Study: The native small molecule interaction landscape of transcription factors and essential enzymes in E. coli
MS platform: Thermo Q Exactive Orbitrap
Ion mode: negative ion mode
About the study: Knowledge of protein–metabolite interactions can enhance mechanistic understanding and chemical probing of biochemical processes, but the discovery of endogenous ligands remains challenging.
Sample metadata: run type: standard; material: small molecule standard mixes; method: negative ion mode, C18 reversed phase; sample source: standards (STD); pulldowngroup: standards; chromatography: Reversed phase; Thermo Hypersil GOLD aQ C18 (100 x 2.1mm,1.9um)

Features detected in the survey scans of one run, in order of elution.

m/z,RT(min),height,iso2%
211.973,5.13,2.6e4,-
292.014,5.13,2.3e4,-
419.244,5.14,8.1e4,-
390.862,5.14,3.0e4,-
364.877,5.14,2.7e4,-
211.958,5.14,2.1e4,-
554.825,5.16,2.4e4,-
523.276,5.16,2.3e4,-
330.879,5.16,2.3e4,-
323.942,5.16,2.1e4,-
225.113,5.16,2.0e4,-
227.071,5.18,2.9e4,-
607.167,5.18,2.3e4,-
378.917,5.18,2.2e4,-
503.130,5.21,9.0e4,-
157.086,5.21,2.4e4,-
425.327,5.23,5.7e4,-
214.909,5.23,2.2e4,-
297.945,5.25,2.7e4,-
397.332,5.26,3.4e4,-
239.201,5.26,2.7e4,-
775.680,5.26,2.0e4,-
219.175,5.28,9.4e4,-
374.920,5.28,5.1e4,-
264.955,5.28,2.6e4,-
314.901,5.28,2.6e4,-
411.312,5.28,2.6e4,-
441.322,5.28,2.3e4,-
279.036,5.28,2.3e4,-
242.103,5.28,2.0e4,-
494.837,5.30,3.3e4,-
200.969,5.30,2.3e4,-
389.255,5.32,5.3e4,-
534.818,5.32,2.9e4,-
199.133,5.32,2.6e4,-
248.953,5.32,2.2e4,-
239.953,5.33,2.8e4,-
214.189,5.35,3.4e4,-
173.045,5.35,2.6e4,-
240.950,5.37,2.9e4,-
397.108,5.37,2.3e4,-
341.306,5.38,3.2e4,-
554.826,5.38,3.0e4,-
421.297,5.38,2.6e4,-
273.960,5.38,2.2e4,-
239.059,5.40,5.9e4,-
380.878,5.40,3.2e4,-
636.780,5.40,3.0e4,-
341.233,5.40,2.6e4,-
202.985,5.42,2.5e4,-
245.191,5.44,7.1e4,-
265.021,5.44,2.3e4,-
413.327,5.45,4.4e4,-
251.985,5.45,2.7e4,-
292.929,5.45,2.7e4,-
403.918,5.45,2.2e4,-
395.316,5.47,3.4e4,-
473.275,5.47,3.3e4,-
371.207,5.47,3.2e4,-
480.858,5.47,2.8e4,-
394.891,5.47,2.7e4,-
264.955,5.47,2.5e4,-
454.879,5.47,2.4e4,-
328.019,5.47,2.3e4,-
332.905,5.49,7.1e4,-
286.952,5.49,2.9e4,-
429.213,5.49,2.7e4,-
229.020,5.49,2.5e4,-
211.133,5.49,2.5e4,-
275.150,5.49,2.2e4,-
259.012,5.49,2.1e4,-
355.322,5.52,3.1e4,-
227.128,5.52,2.7e4,-
378.918,5.52,2.5e4,-
257.103,5.52,2.4e4,-
248.953,5.52,2.2e4,-
353.306,5.54,6.4e4,-
642.230,5.54,3.1e4,-
369.301,5.54,2.4e4,-
340.995,5.56,3.7e4,-
192.018,5.56,2.4e4,-
409.332,5.57,6.8e4,-
507.281,5.57,3.2e4,-
463.255,5.57,2.9e4,-
478.842,5.59,5.7e4,-
374.921,5.59,5.7e4,-
355.285,5.59,3.6e4,-
350.922,5.59,2.8e4,-
651.256,5.61,1.1e5,-
641.227,5.61,8.5e4,-
327.254,5.61,3.8e4,-
298.028,5.61,2.9e4,-
417.213,5.61,2.5e4,-
316.912,5.63,6.4e4,-
320.924,5.63,2.9e4,-
268.887,5.63,2.9e4,-
371.208,5.63,2.4e4,-
237.022,5.64,4.5e4,-
410.884,5.66,3.3e4,-
536.849,5.66,2.7e4,-
325.275,5.68,3.6e4,-
480.826,5.68,3.2e4,-
493.266,5.68,2.7e4,-
266.151,5.68,2.5e4,-
315.181,5.68,2.4e4,-
237.970,5.68,2.3e4,-
453.297,5.69,6.4e4,-
536.816,5.69,3.7e4,-
389.218,5.69,3.3e4,-
455.141,5.69,2.7e4,-
241.144,5.71,2.8e4,-
430.890,5.71,2.5e4,-
397.108,5.71,2.4e4,-
343.031,5.71,2.4e4,-
306.909,5.73,8.5e4,-
465.271,5.73,2.6e4,-
636.779,5.74,4.8e4,-
403.270,5.74,3.3e4,-
355.011,5.74,2.7e4,-
334.995,5.74,2.6e4,-
199.006,5.74,2.6e4,-
522.870,5.74,2.2e4,-
357.159,5.76,8.7e4,-
500.848,5.76,5.8e4,-
537.223,5.76,3.3e4,-
266.952,5.76,2.9e4,-
511.293,5.76,2.8e4,-
173.045,5.76,2.6e4,-
586.798,5.78,6.5e4,-
386.903,5.78,2.6e4,-
406.893,5.79,9.3e4,-
266.890,5.79,7.2e4,-
577.166,5.79,5.8e4,-
299.187,5.79,3.3e4,-
355.898,5.79,3.1e4,-
367.322,5.79,3.0e4,-
283.191,5.79,2.9e4,-
369.301,5.79,2.7e4,-
360.900,5.81,8.2e4,-
276.948,5.81,4.4e4,-
522.800,5.81,3.3e4,-
159.981,5.81,2.9e4,-
423.261,5.81,2.8e4,-
475.255,5.81,2.6e4,-
484.836,5.83,1.1e5,-
223.028,5.83,7.6e4,-
439.379,5.83,4.7e4,-
454.859,5.83,3.9e4,-
622.801,5.83,3.3e4,-
442.841,5.83,2.8e4,-
568.806,5.85,8.1e4,-
387.275,5.85,7.0e4,-
467.374,5.85,6.7e4,-
474.865,5.85,5.2e4,-
174.894,5.85,4.3e4,-
292.929,5.85,3.5e4,-
410.885,5.85,3.1e4,-
323.942,5.85,2.9e4,-
283.155,5.85,2.4e4,-
394.102,5.86,5.7e4,-
343.031,5.86,3.0e4,-
455.142,5.86,2.8e4,-
343.177,5.86,2.6e4,-
341.233,5.88,2.7e4,-
540.826,5.88,2.4e4,-
374.921,5.90,6.1e4,-
483.369,5.90,3.0e4,-
472.902,5.90,2.9e4,-
433.244,5.91,4.2e4,-
383.353,5.91,4.1e4,-
240.950,5.91,3.2e4,-
572.782,5.91,3.0e4,-
552.827,5.93,1.1e5,-
584.799,5.93,5.2e4,-
408.872,5.93,4.0e4,-
314.999,5.93,3.6e4,-
185.117,5.93,3.5e4,-
457.317,5.93,3.2e4,-
512.798,5.93,3.1e4,-
239.953,5.93,3.1e4,-
257.103,5.93,2.9e4,-
490.859,5.95,1.1e5,-
502.861,5.95,8.8e4,-
524.830,5.95,5.8e4,-
299.186,5.95,3.8e4,-
273.959,5.95,3.4e4,-
392.927,5.95,3.4e4,-
313.238,5.95,3.1e4,-
309.963,5.95,3.1e4,-
560.830,5.96,3.6e4,-
481.389,5.98,3.3e4,-
403.918,6.00,3.7e4,-
355.898,6.00,3.5e4,-
465.271,6.00,3.3e4,-
355.285,6.00,3.0e4,-
422.884,6.01,1.0e5,-
176.951,6.01,8.2e4,-
175.016,6.01,4.5e4,-
576.808,6.01,4.2e4,-
518.841,6.01,3.5e4,-
433.210,6.01,3.4e4,-
339.919,6.03,1.1e5,-
371.174,6.03,5.6e4,-
301.217,6.03,4.8e4,-
588.826,6.03,4.3e4,-
383.317,6.03,3.5e4,-
222.010,6.03,3.2e4,-
564.829,6.05,6.5e4,-
455.374,6.05,6.1e4,-
236.025,6.05,3.8e4,-
330.894,6.05,3.4e4,-
194.926,6.05,3.3e4,-
650.795,6.05,3.1e4,-
506.837,6.06,1.2e5,-
238.966,6.06,5.3e4,-
437.363,6.06,4.4e4,-
390.936,6.08,3.2e4,-
454.859,6.08,3.1e4,-
312.921,6.09,9.8e4,-
554.825,6.09,4.2e4,-
409.332,6.09,3.4e4,-
344.906,6.11,6.6e4,-
548.851,6.11,6.4e4,-
389.218,6.11,3.9e4,-
449.293,6.11,3.5e4,-
536.815,6.11,3.2e4,-
418.856,6.11,2.9e4,-
395.353,6.13,1.0e5,-
451.379,6.13,8.0e4,-
419.896,6.13,7.9e4,-
166.923,6.13,5.3e4,-
397.368,6.13,4.6e4,-
574.810,6.13,4.5e4,-
329.015,6.13,4.2e4,-
406.907,6.13,3.8e4,-
420.922,6.13,3.1e4,-
532.874,6.13,3.1e4,-
530.840,6.14,1.0e5,-
212.969,6.14,1.0e5,-
255.124,6.14,6.5e4,-
604.804,6.14,6.0e4,-
598.815,6.14,5.6e4,-
538.849,6.14,4.3e4,-
301.165,6.14,3.2e4,-
514.863,6.16,8.0e4,-
484.854,6.16,5.6e4,-
375.275,6.16,4.4e4,-
442.904,6.16,3.7e4,-
294.927,6.16,3.4e4,-
262.976,6.16,3.4e4,-
467.231,6.16,3.0e4,-
430.889,6.16,2.9e4,-
437.887,6.18,7.6e4,-
392.927,6.18,3.6e4,-
600.779,6.19,5.9e4,-
397.107,6.19,3.3e4,-
397.332,6.21,4.5e4,-
356.924,6.21,3.9e4,-
283.155,6.21,3.3e4,-
474.850,6.23,7.4e4,-
284.012,6.23,5.8e4,-
433.332,6.23,4.8e4,-
421.208,6.23,4.4e4,-
540.792,6.23,3.7e4,-
257.103,6.23,3.4e4,-
405.265,6.24,5.2e4,-
536.848,6.24,4.4e4,-
441.126,6.24,3.4e4,-
267.233,6.26,7.1e4,-
400.883,6.26,6.6e4,-
402.997,6.26,4.5e4,-
359.171,6.26,4.3e4,-
355.321,6.26,3.9e4,-
493.267,6.26,3.8e4,-
259.012,6.26,3.7e4,-
330.893,6.26,3.5e4,-
285.008,6.28,1.1e5,-
299.186,6.28,3.9e4,-
330.959,6.29,6.4e4,-
522.830,6.29,5.4e4,-
532.874,6.29,4.0e4,-
328.019,6.29,3.4e4,-
185.117,6.29,3.3e4,-
251.985,6.31,4.3e4,-
475.254,6.31,3.3e4,-
509.420,6.33,9.1e4,-
341.269,6.33,5.2e4,-
525.415,6.33,4.4e4,-
503.285,6.33,4.4e4,-
491.286,6.33,4.1e4,-
287.113,6.33,4.0e4,-
563.306,6.33,3.8e4,-
311.222,6.33,3.6e4,-
292.929,6.33,3.6e4,-
498.869,6.34,6.4e4,-
473.174,6.34,5.8e4,-
458.885,6.34,5.6e4,-
279.163,6.34,5.4e4,-
343.031,6.34,4.5e4,-
538.809,6.34,4.4e4,-
266.997,6.34,4.0e4,-
454.860,6.34,3.6e4,-
276.935,6.34,3.3e4,-
391.233,6.34,3.2e4,-
255.338,6.36,8.4e4,-
433.210,6.36,7.3e4,-
459.158,6.36,5.9e4,-
435.173,6.36,5.2e4,-
343.216,6.36,4.6e4,-
388.982,6.36,4.4e4,-
486.882,6.36,4.3e4,-
365.236,6.36,4.3e4,-
268.069,6.36,3.5e4,-
322.941,6.37,9.3e4,-
419.194,6.37,8.7e4,-
449.188,6.37,8.5e4,-
270.109,6.37,8.0e4,-
481.426,6.37,5.6e4,-
595.425,6.37,5.5e4,-
409.368,6.37,5.3e4,-
437.200,6.37,5.3e4,-
421.194,6.37,4.1e4,-
499.170,6.39,1.1e5,73
563.169,6.39,7.3e4,-
549.153,6.39,5.6e4,-
439.198,6.39,4.7e4,-
485.192,6.39,4.6e4,-
257.103,6.39,4.3e4,-
522.870,6.39,3.9e4,-
508.854,6.39,3.9e4,-
526.312,6.39,3.5e4,-
283.155,6.39,3.2e4,-
357.232,6.41,8.3e4,-
252.981,6.41,8.0e4,-
375.163,6.41,5.7e4,-
453.866,6.41,5.3e4,-
351.220,6.41,5.2e4,-
275.150,6.41,4.1e4,-
294.927,6.41,3.5e4,-
495.405,6.41,3.4e4,-
427.173,6.41,3.4e4,-
298.283,6.41,3.4e4,-
425.183,6.42,8.9e4,-
385.314,6.42,5.3e4,-
477.235,6.42,5.0e4,-
421.910,6.42,4.4e4,-
499.363,6.42,3.7e4,-
534.871,6.42,3.3e4,-
527.289,6.42,3.2e4,-
255.123,6.44,9.4e4,-
497.421,6.44,7.9e4,-
397.225,6.44,5.4e4,-
355.176,6.44,3.6e4,-
411.205,6.46,1.3e5,-
479.410,6.46,5.3e4,-
560.830,6.46,4.6e4,-
557.299,6.46,3.9e4,-
411.347,6.46,3.6e4,-
563.306,6.47,4.0e4,-
390.935,6.47,3.8e4,-
472.901,6.47,3.8e4,-
610.560,6.47,3.1e4,-
385.296,6.51,5.3e4,-
450.902,6.51,4.7e4,-
266.151,6.51,4.5e4,-
516.861,6.52,4.1e4,-
477.324,6.52,3.8e4,-
287.113,6.52,3.2e4,-
614.794,6.54,8.6e4,-
353.199,6.54,3.8e4,-
289.129,6.54,3.7e4,-
392.927,6.56,3.8e4,-
397.108,6.56,3.6e4,-
666.204,6.56,3.3e4,-
536.847,6.57,4.4e4,-
306.085,6.57,3.5e4,-
384.907,6.59,9.8e4,-
377.272,6.59,9.6e4,-
493.426,6.59,9.3e4,-
439.379,6.59,5.2e4,-
425.363,6.59,5.0e4,-
242.176,6.59,4.7e4,-
594.163,6.59,4.6e4,-
290.964,6.59,4.0e4,-
299.023,6.60,9.6e4,-
544.855,6.60,5.4e4,-
463.255,6.60,4.7e4,-
483.200,6.60,4.3e4,-
491.217,6.60,4.1e4,-
511.436,6.60,4.0e4,-
328.312,6.60,3.7e4,-
356.911,6.62,6.5e4,-
439.415,6.62,5.2e4,-
355.285,6.62,5.0e4,-
430.887,6.62,3.9e4,-
637.207,6.62,3.7e4,-
437.399,6.64,1.3e5,-
429.248,6.64,4.2e4,-
315.181,6.64,4.0e4,-
399.205,6.65,5.6e4,-
